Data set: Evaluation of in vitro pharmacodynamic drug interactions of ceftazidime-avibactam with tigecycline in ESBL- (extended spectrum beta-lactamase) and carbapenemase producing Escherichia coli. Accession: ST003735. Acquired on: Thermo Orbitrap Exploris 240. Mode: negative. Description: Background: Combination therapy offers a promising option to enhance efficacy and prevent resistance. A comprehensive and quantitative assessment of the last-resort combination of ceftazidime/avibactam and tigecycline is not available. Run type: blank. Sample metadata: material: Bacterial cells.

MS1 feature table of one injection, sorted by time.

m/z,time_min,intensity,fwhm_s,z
176.0831,1.43,8.3e4,7,-
221.1045,1.43,8.0e4,14,-
170.0725,1.43,7.6e4,14,-
228.1005,1.43,7.3e4,8,-
199.0627,1.43,6.9e4,11,-
240.0893,1.43,5.8e4,5,-
253.0845,1.43,5.7e4,9,-
135.0565,1.43,5.7e4,5,-
335.1901,1.43,5.5e4,7,-
337.1846,1.43,5.4e4,10,-
185.0709,1.43,5.3e4,4,-
284.1266,1.43,5.2e4,6,-
186.0787,1.44,1.2e6,13,1
171.0678,1.44,1.1e6,14,1
200.0944,1.44,4.6e5,7,-
212.0943,1.44,4.0e5,4,-
173.0835,1.44,3.8e5,13,-
227.1052,1.44,3.3e5,3,1
239.1052,1.44,3.1e5,3,-
188.0944,1.44,2.9e5,4,-
266.1161,1.44,2.7e5,6,-
185.0835,1.44,2.6e5,3,-
189.0784,1.44,2.6e5,16,-
162.0787,1.44,2.2e5,13,-
251.1052,1.44,2.0e5,4,-
243.1001,1.44,1.9e5,12,-
201.0896,1.44,1.9e5,8,-
240.1005,1.44,1.7e5,11,-
241.1208,1.44,1.7e5,3,-
254.1161,1.44,1.6e5,3,-
253.1209,1.44,1.3e5,4,-
280.1317,1.44,1.3e5,3,-
215.1052,1.44,1.2e5,7,-
214.1100,1.44,1.2e5,6,-
197.0835,1.44,1.2e5,4,-
164.0468,1.44,1.2e5,9,-
292.1318,1.44,1.1e5,5,-
257.1158,1.44,1.1e5,12,-
249.0895,1.44,1.1e5,7,-
307.1427,1.44,9.6e4,11,-
222.0786,1.44,9.4e4,3,-
268.1318,1.44,9.1e4,2,-
296.1266,1.44,7.9e4,10,-
183.0640,1.44,7.5e4,13,-
332.1379,1.44,7.1e4,8,-
470.8283,1.44,4.1e4,14,-
269.2487,1.45,2.3e5,24,1
307.1589,1.45,1.1e5,11,-
715.0036,1.45,1.1e5,19,-
315.2542,1.45,8.7e4,8,-
323.1688,1.45,8.4e4,13,-
730.5385,1.45,6.2e4,13,-
291.2001,1.45,5.3e4,6,-
314.8736,1.45,5.3e4,13,-
169.1236,1.45,5.0e4,9,-
279.1271,1.45,3.6e4,3,-
297.1531,1.46,1.7e6,8,1
133.0521,1.46,1.1e6,8,-
699.4783,1.46,1.5e5,12,-
72.9932,1.46,1.3e5,16,-
162.9826,1.46,1.3e5,6,-
299.2593,1.46,1.2e5,13,-
311.0829,1.46,1.0e5,12,-
713.9956,1.46,9.8e4,16,-
121.0290,1.46,8.2e4,6,-
427.0556,1.46,5.3e4,15,-
339.3270,1.46,3.7e4,5,-
90.0098,1.47,1.2e6,3,-
131.0365,1.47,8.4e5,7,1
108.0205,1.47,8.0e5,3,-
66.0098,1.47,6.7e5,7,-
99.0201,1.47,6.3e5,4,-
67.0302,1.47,4.6e5,4,-
65.9986,1.47,4.5e5,12,-
122.0361,1.47,4.2e5,7,-
150.0674,1.47,2.8e5,11,-
120.0205,1.47,1.9e5,5,-
117.9288,1.47,1.8e5,23,-
110.0361,1.47,1.8e5,6,-
356.1721,1.47,1.7e5,6,-
84.0285,1.47,1.6e5,6,-
147.0314,1.47,1.4e5,6,-
213.1498,1.47,9.4e4,15,-
125.0358,1.47,9.2e4,12,-
140.0467,1.47,7.8e4,4,-
393.2684,1.47,7.8e4,20,-
586.3749,1.47,6.2e4,3,-
152.0467,1.47,5.9e4,6,-
116.9287,1.49,1.5e6,14,-
375.1796,1.49,9.2e5,5,1
329.1528,1.49,7.3e5,4,1
587.3589,1.49,4.5e5,3,1
467.1414,1.49,3.8e5,6,1
609.3410,1.49,2.1e5,3,1
431.2112,1.49,1.9e5,6,-
351.1350,1.49,1.9e5,4,-
136.9913,1.49,1.5e5,23,-
499.2373,1.49,1.4e5,6,-
73.2947,1.49,1.1e5,4,-
294.0655,1.49,6.6e4,11,-
